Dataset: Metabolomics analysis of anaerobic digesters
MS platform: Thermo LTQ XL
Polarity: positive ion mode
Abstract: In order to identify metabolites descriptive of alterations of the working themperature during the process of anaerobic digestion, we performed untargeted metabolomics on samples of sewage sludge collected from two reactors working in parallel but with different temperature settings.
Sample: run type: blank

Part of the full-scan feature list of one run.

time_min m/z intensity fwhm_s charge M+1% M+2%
0.77 165.109 5.4e3 12 - - -
0.78 164.110 2.1e5 5 - - -
0.78 496.420 2.2e4 4 - - -
0.78 523.301 1.9e4 4 - - -
0.78 152.959 1.1e4 7 - - -
0.80 546.398 9.8e4 4 1 35 -
0.80 251.185 8.5e4 4 - - -
0.80 526.429 4.3e4 5 - - -
0.80 81.987 4.2e4 20 - - -
0.80 482.404 4.1e4 5 1 20 -
0.80 468.388 2.5e4 4 - - -
0.80 143.081 2.0e4 3 - - -
0.80 273.167 1.8e4 4 - - -
0.80 166.097 8.8e3 9 - - -
0.82 284.222 1.4e5 3 - - -
0.82 590.424 6.0e4 4 - - -
0.82 193.143 4.1e4 4 - - -
0.82 570.457 2.7e4 4 - - -
0.82 244.190 2.6e4 6 - - -
0.82 512.414 2.4e4 3 - - -
0.82 325.073 2.2e4 14 - - -
0.82 567.328 1.7e4 4 - - -
0.82 242.175 1.2e4 7 - - -
0.83 200.022 1.9e4 7 - - -
0.83 302.243 1.6e4 5 - - -
0.83 435.250 1.2e4 10 - - -
0.83 370.331 7.8e3 10 - - -
0.83 79.029 7.4e3 32 - - -
0.83 95.060 5.9e3 6 - - -
0.85 123.091 2.2e5 7 1 4 -
0.85 118.086 7.5e4 6 - - -
0.85 165.109 7.0e4 6 - - -
0.85 246.206 4.7e4 9 - - -
0.85 112.896 1.9e4 12 - - -
0.85 192.141 1.3e4 8 - - -
0.85 344.166 1.1e4 6 - - -
0.85 153.089 1.1e4 5 - - -
0.85 300.289 8.7e3 7 - - -
0.85 261.130 6.4e3 6 - - -
0.85 114.893 6.3e3 14 - - -
0.85 419.276 6.3e3 19 - - -
0.86 140.001 4.8e4 7 - - -
0.86 290.268 4.3e4 4 - - -
0.86 176.139 3.9e4 6 - - -
0.86 181.028 2.9e4 7 - - -
0.86 117.113 1.4e4 7 - - -
0.86 178.125 6.4e3 8 - - -
0.88 81.044 1.2e4 12 - - -
0.89 242.284 3.1e5 5 1 8 -
0.89 101.071 1.5e5 10 - - -
0.89 358.367 5.3e4 7 1 23 -
0.89 274.273 3.3e4 13 - - -
0.89 124.086 2.8e4 13 - - -
0.89 302.305 2.3e4 17 1 26 -
0.89 372.347 1.4e4 13 - - -
0.89 199.180 8.7e3 10 - - -
0.89 212.086 7.8e3 6 - - -
0.89 213.113 6.6e3 5 - - -
0.91 356.352 3.2e4 9 1 28 -
0.91 194.628 4.8e3 48 - - -
0.92 330.336 5.0e4 11 1 19 -
0.92 130.158 3.6e4 15 - - -
0.92 146.094 7.9e3 10 - - -
0.92 153.063 5.3e3 11 - - -
0.92 222.184 4.8e3 10 - - -
0.94 64.015 1.9e5 5 - - -
0.94 328.320 2.6e4 15 1 26 -
0.97 120.966 3.7e4 8 - - -
0.97 136.940 3.3e4 6 - - -
0.97 398.002 2.3e4 23 - - -
0.97 114.892 1.7e4 12 - - -
0.97 141.912 4.9e3 4 - - -
0.98 112.895 1.1e5 7 - - -
0.98 104.992 9.6e4 4 - - -
0.98 139.914 4.7e4 6 - - -
0.98 152.959 3.3e4 4 - - -
0.98 165.113 2.5e4 5 - - -
0.98 96.921 2.4e4 12 - - -
0.98 326.067 1.8e4 21 - - -
0.98 165.109 1.7e4 6 - - -
0.98 399.999 1.1e4 19 - - -
0.98 316.320 9.7e3 10 - - -
0.98 213.847 9.2e3 6 - - -
0.98 425.020 8.5e3 8 - - -
0.98 186.994 7.7e3 6 - - -
0.98 169.037 6.8e3 10 - - -
0.98 186.828 5.6e3 6 - - -
0.98 384.025 5.5e3 6 - - -
1.00 325.072 2.5e4 5 - - -
1.00 609.175 1.3e4 15 - - -
1.00 553.208 1.3e4 4 - - -
1.00 123.940 1.2e4 7 - - -
1.00 399.358 5.5e3 9 - - -
1.00 240.866 5.4e3 5 - - -
1.01 88.075 2.8e5 6 - - -
1.01 308.095 5.8e4 12 1 7 -
1.01 382.028 1.1e4 19 - - -
1.01 571.219 9.9e3 22 - - -
1.01 131.081 7.0e3 12 - - -
1.03 286.128 5.8e3 6 - - -
1.04 287.116 1.3e5 49 1 10 7
1.04 286.106 1.6e4 6 - - -
1.04 286.108 1.6e4 13 - - -
1.06 98.918 8.8e3 13 - - -
1.06 80.947 8.6e3 16 - - -
1.06 391.224 6.9e3 25 - - -
1.06 194.854 6.6e3 21 - - -
1.06 81.520 6.5e3 6 - - -
1.06 286.098 6.4e3 7 - - -
1.08 325.072 2.2e4 13 - - -
1.08 268.103 2.1e4 24 - - -
1.08 194.854 7.4e3 8 - - -
1.09 60.044 2.2e5 5 - - -
1.09 189.052 2.6e4 26 - - -
1.09 326.068 1.7e4 57 - - -
1.11 88.075 3.0e5 7 - - -
1.11 151.096 8.6e4 9 1 7 -
1.11 152.959 6.5e4 4 - - -
1.11 168.933 2.6e4 6 - - -
1.11 166.974 2.4e4 6 - - -
1.11 114.893 9.0e3 13 - - -
1.12 79.029 5.2e3 10 - - -
1.14 114.091 1.6e4 21 - - -
1.15 166.097 6.9e3 18 - - -
1.17 286.126 5.8e3 14 - - -
1.18 113.045 5.4e3 16 - - -
1.20 60.044 2.8e5 7 - - -
1.22 96.921 1.0e4 6 - - -
1.23 88.075 3.0e5 5 - - -
1.23 288.117 9.9e3 16 - - -
1.23 377.325 5.7e3 24 - - -
1.25 173.078 1.4e4 30 - - -
1.25 165.113 1.2e4 14 - - -
1.25 268.098 8.8e3 9 - - -
1.26 168.122 3.8e4 27 - - -
1.26 325.072 1.9e4 39 - - -
1.26 199.188 6.4e3 94 - - -
1.26 286.101 5.8e3 9 - - -
1.26 408.368 5.1e3 21 - - -
1.28 286.122 1.6e4 12 - - -
1.28 371.298 8.5e3 14 - - -
1.28 210.079 8.0e3 39 - - -
1.28 468.388 6.3e3 40 - - -
1.28 61.047 5.4e3 21 - - -
1.31 151.096 1.2e5 19 - - -
1.31 136.061 6.2e3 76 - - -
1.32 60.044 3.7e5 8 - - -
1.32 82.052 9.2e3 20 - - -
1.32 120.966 8.2e3 6 - - -
1.32 479.276 6.8e3 11 - - -
1.34 152.959 2.8e4 4 - - -
1.34 168.933 2.5e4 4 - - -
1.34 286.098 7.7e3 18 - - -
1.34 547.402 7.4e3 29 - - -
1.34 100.112 6.6e3 28 - - -
1.36 88.075 3.1e5 11 1 2 -
1.36 83.060 3.6e4 15 - - -
1.36 96.921 8.6e3 14 - - -
1.36 67.029 5.2e3 30 - - -
1.36 206.024 5.0e3 86 - - -
1.39 196.125 1.0e4 26 - - -
1.39 364.342 4.8e3 17 - - -
1.40 233.078 2.1e4 35 - - -
1.40 419.276 7.4e3 7 - - -
1.42 212.149 2.0e4 30 - - -
1.42 424.363 7.2e3 35 - - -
1.42 364.090 6.3e3 18 - - -
1.42 89.071 5.2e3 13 - - -
1.43 217.104 1.8e4 37 - - -
1.43 166.097 5.3e3 26 - - -
1.45 195.122 1.6e5 34 - - -
1.45 286.107 1.4e4 15 - - -
1.45 286.129 7.7e3 21 - - -
1.45 193.143 7.0e3 42 - - -
1.46 112.895 2.2e4 5 - - -
1.46 286.120 1.9e4 38 - - -
1.46 391.224 5.9e3 37 - - -
1.48 88.075 3.1e5 5 - - -
1.48 198.922 1.0e4 9 - - -
1.48 81.044 8.9e3 29 - - -
1.48 354.284 5.3e3 22 - - -
1.48 95.060 4.9e3 36 - - -
1.50 122.096 5.4e3 38 - - -
1.51 88.075 2.8e5 6 - - -
1.51 104.992 1.9e4 5 - - -
1.53 268.097 1.3e4 7 - - -
1.53 289.112 6.0e3 8 - - -
1.53 89.059 5.5e3 9 - - -
1.54 60.043 6.2e3 36 - - -
1.54 380.337 5.5e3 36 - - -
1.56 165.113 1.3e4 4 - - -
1.56 56.049 6.7e3 14 - - -
1.56 419.276 6.1e3 17 - - -
1.60 452.394 6.8e3 55 - - -
1.60 95.024 5.1e3 11 - - -
1.62 394.352 1.1e4 13 - - -
1.64 83.060 1.7e4 19 - - -
1.64 711.070 5.5e3 44 - - -
1.68 114.091 1.5e4 39 - - -
1.70 60.044 3.5e5 6 - - -
1.71 81.044 7.1e3 38 - - -
1.71 336.311 5.0e3 9 - - -
1.73 182.948 2.1e4 7 - - -
1.73 286.120 1.8e4 13 - - -
1.73 288.117 1.1e4 21 - - -
1.73 114.091 9.2e3 8 - - -
1.73 227.127 6.1e3 90 - - -
1.73 570.457 5.7e3 19 - - -
1.75 286.106 1.8e4 22 - - -
1.75 59.059 8.7e3 10 - - -
1.76 252.019 5.6e3 32 - - -
1.78 64.015 3.6e5 7 - - -
1.78 523.302 6.2e3 83 - - -
1.79 268.098 1.5e4 10 - - -
1.82 172.133 7.1e3 17 - - -
1.82 286.128 6.9e3 12 - - -
1.82 286.099 6.3e3 11 - - -
1.82 354.285 4.9e3 19 - - -
1.84 407.205 6.4e3 22 - - -
1.87 239.148 1.6e4 56 - - -
1.87 124.086 1.4e4 23 - - -
1.87 96.922 9.3e3 9 - - -
1.87 65.019 5.7e3 17 - - -
1.89 364.342 6.8e3 22 - - -
1.90 79.029 6.0e3 26 - - -
1.92 88.075 3.2e5 5 - - -
1.92 74.096 4.9e4 59 - - -
1.92 143.081 9.3e3 14 - - -
1.92 344.227 4.9e3 9 - - -
1.92 380.337 4.8e3 12 - - -
1.93 256.175 1.5e4 37 - - -
1.93 100.112 5.3e3 19 - - -
1.95 210.079 5.9e3 19 - - -
1.95 194.854 5.0e3 6 - - -
1.96 288.117 9.8e3 14 - - -
1.98 152.959 2.3e4 5 - - -
1.98 104.992 2.1e4 12 - - -
1.98 553.208 9.0e3 46 - - -
1.99 88.075 2.6e5 8 - - -
1.99 286.106 1.5e4 35 - - -
1.99 286.099 5.2e3 18 - - -
2.01 96.921 1.2e4 27 - - -
2.03 60.044 3.6e5 8 - - -
2.03 118.086 1.4e4 6 - - -
2.06 114.892 8.3e3 50 - - -
2.09 166.097 6.3e3 11 - - -
2.10 130.158 2.2e4 71 - - -
2.12 120.966 8.0e3 7 - - -
2.12 277.104 6.3e3 7 - - -
2.14 88.075 3.1e5 11 - - -
2.14 164.110 1.9e5 8 - - -
2.14 144.981 2.9e4 249 - - -
2.14 235.190 5.5e3 9 - - -
2.15 325.072 1.7e4 24 - - -
2.15 114.091 1.6e4 22 - - -
2.15 207.159 1.2e4 71 - - -
2.15 268.096 1.2e4 8 - - -
2.15 96.921 7.9e3 12 - - -
2.15 364.091 7.1e3 52 - - -
2.17 165.109 7.5e3 25 - - -
2.17 384.310 4.8e3 14 - - -
2.18 286.107 1.6e4 31 - - -
2.18 104.992 1.6e4 24 - - -
2.18 59.061 6.2e3 6 - - -
2.18 711.069 5.7e3 19 - - -
2.20 286.128 6.6e3 25 - - -
2.20 194.854 5.0e3 54 - - -
2.20 391.224 4.9e3 8 - - -
2.21 114.091 1.5e4 10 - - -
2.21 286.098 6.1e3 9 - - -
2.23 163.132 5.6e3 11 - - -
2.25 124.086 1.1e4 13 - - -
2.26 88.075 3.2e5 10 - - -
2.26 125.070 5.3e3 13 - - -
2.28 300.201 9.4e3 49 - - -
2.28 407.205 5.1e3 13 - - -
2.29 228.195 8.7e3 39 - - -
2.29 540.445 5.8e3 7 - - -
2.29 567.328 5.3e3 24 - - -
2.31 512.414 8.4e3 17 - - -
2.32 289.112 7.8e3 8 - - -
2.32 377.326 5.5e3 29 - - -
2.34 286.120 1.5e4 32 - - -
2.34 408.368 6.1e3 45 - - -
2.35 60.044 3.4e5 4 - - -
2.35 168.068 6.1e3 45 - - -
2.35 226.180 5.9e3 11 - - -
2.37 325.072 1.3e4 6 - - -
2.39 112.895 2.3e4 69 - - -
2.39 244.190 1.0e4 40 - - -
2.39 452.394 8.4e3 36 - - -
2.39 283.175 5.7e3 16 - - -
2.40 59.060 3.3e5 4 - - -
2.40 368.028 7.3e3 32 - - -
2.43 88.075 3.3e5 15 - - -
2.46 81.044 7.6e3 13 - - -
2.46 95.060 6.2e3 14 - - -
2.48 325.072 1.6e4 7 - - -
2.48 165.113 1.0e4 22 - - -
2.48 286.098 6.7e3 9 - - -
2.51 482.404 1.3e4 59 - - -
2.51 82.052 9.0e3 11 - - -
2.53 83.060 2.9e4 14 - - -
2.53 326.067 1.5e4 22 - - -
2.53 96.921 9.3e3 35 - - -
2.53 424.362 7.8e3 20 - - -
2.53 56.049 6.6e3 25 - - -
2.53 382.028 5.9e3 26 - - -
2.53 206.024 5.9e3 27 - - -
2.53 158.153 5.4e3 20 - - -
2.54 104.992 1.5e4 8 - - -
2.54 152.959 1.4e4 9 - - -
2.56 210.079 1.0e4 7 - - -
2.56 380.336 5.2e3 31 - - -
2.57 268.103 1.6e4 66 - - -
2.57 364.342 5.7e3 55 - - -
2.57 439.381 5.0e3 7 - - -
2.59 326.068 1.2e4 16 - - -
2.59 122.096 5.5e3 78 - - -
2.59 100.112 5.3e3 36 - - -
2.60 89.079 1.0e4 6 - - -
2.60 80.993 9.7e3 18 - - -
2.60 286.129 5.8e3 41 - - -
2.62 391.284 9.6e3 56 - - -
2.62 239.106 5.9e3 9 - - -
2.63 459.350 9.1e3 68 - - -
2.63 105.042 8.9e3 4 - - -
2.65 88.075 3.3e5 8 - - -
2.65 252.019 5.6e3 39 - - -
2.67 79.029 6.3e3 46 - - -
2.67 251.185 6.0e3 32 - - -
2.68 95.024 6.2e3 18 - - -
2.70 120.966 8.1e3 22 - - -
2.70 81.044 5.9e3 13 - - -
2.71 164.110 2.2e5 34 1 6 -
2.71 168.933 1.5e4 15 - - -
2.71 123.941 6.3e3 12 - - -
2.73 88.075 3.1e5 7 - - -
2.73 286.107 1.4e4 31 - - -
2.74 82.052 8.4e3 6 - - -
2.76 199.188 7.4e3 22 - - -
2.77 88.075 3.2e5 5 1 3 -
2.77 228.195 7.1e3 57 - - -
2.79 112.895 2.0e4 43 - - -
2.81 95.060 6.6e3 10 - - -
2.84 88.075 3.3e5 8 1 3 -
2.85 330.336 1.8e4 105 - - -
2.87 275.277 5.2e3 20 - - -
2.88 129.076 5.1e3 11 - - -
2.90 60.044 3.5e5 3 - - -
2.90 81.044 6.4e3 10 - - -
2.90 189.052 5.7e3 33 - - -
2.90 389.062 5.3e3 18 - - -
2.93 114.091 1.6e4 8 - - -
2.93 114.892 6.3e3 29 - - -
2.93 166.106 5.3e3 28 - - -
2.95 60.044 3.7e5 10 - - -
2.98 166.974 1.7e4 5 - - -
2.98 120.966 1.3e4 8 - - -
2.98 104.992 1.3e4 35 - - -
2.98 136.940 1.1e4 4 - - -
2.98 286.124 6.3e3 19 - - -
2.98 391.224 6.3e3 52 - - -
2.99 268.098 1.4e4 15 1 30 -
2.99 56.049 7.0e3 59 - - -
3.02 88.075 3.1e5 11 1 3 -
3.02 104.992 9.9e3 8 - - -
3.02 95.024 5.3e3 40 - - -
3.04 83.060 2.8e4 38 - - -
3.06 325.073 1.7e4 41 - - -
3.06 95.060 5.7e3 29 - - -
3.06 286.099 5.6e3 36 - - -
3.06 556.441 5.3e3 15 - - -
3.09 59.060 3.7e5 5 - - -
3.09 523.302 7.0e3 49 - - -
3.12 414.321 3.4e4 325 - - -
3.12 193.143 7.7e3 11 - - -
3.12 715.063 6.3e3 32 - - -
3.12 66.149 5.5e3 72 - - -
3.12 479.276 5.4e3 52 - - -
3.13 111.066 5.0e4 101 - - -
3.13 146.980 1.2e4 6 - - -
3.13 172.152 1.1e4 10 - - -
3.13 397.294 9.1e3 20 - - -
3.15 114.091 1.5e4 51 - - -
3.17 74.096 5.4e4 63 - - -
3.17 81.044 7.5e3 33 - - -
3.18 112.895 1.3e4 21 - - -
3.18 80.993 1.0e4 30 - - -
3.18 364.090 5.9e3 14 - - -
3.20 120.966 5.2e3 29 - - -
3.21 59.060 3.6e5 6 - - -
3.21 350.326 8.3e3 22 - - -
3.23 326.065 1.4e4 10 - - -
3.24 88.075 3.2e5 5 - - -
3.24 164.110 1.8e5 9 1 5 -
3.26 553.208 6.9e3 37 - - -
3.28 60.044 3.8e5 13 - - -
3.28 145.096 5.1e3 13 - - -
3.29 59.060 3.8e5 14 - - -
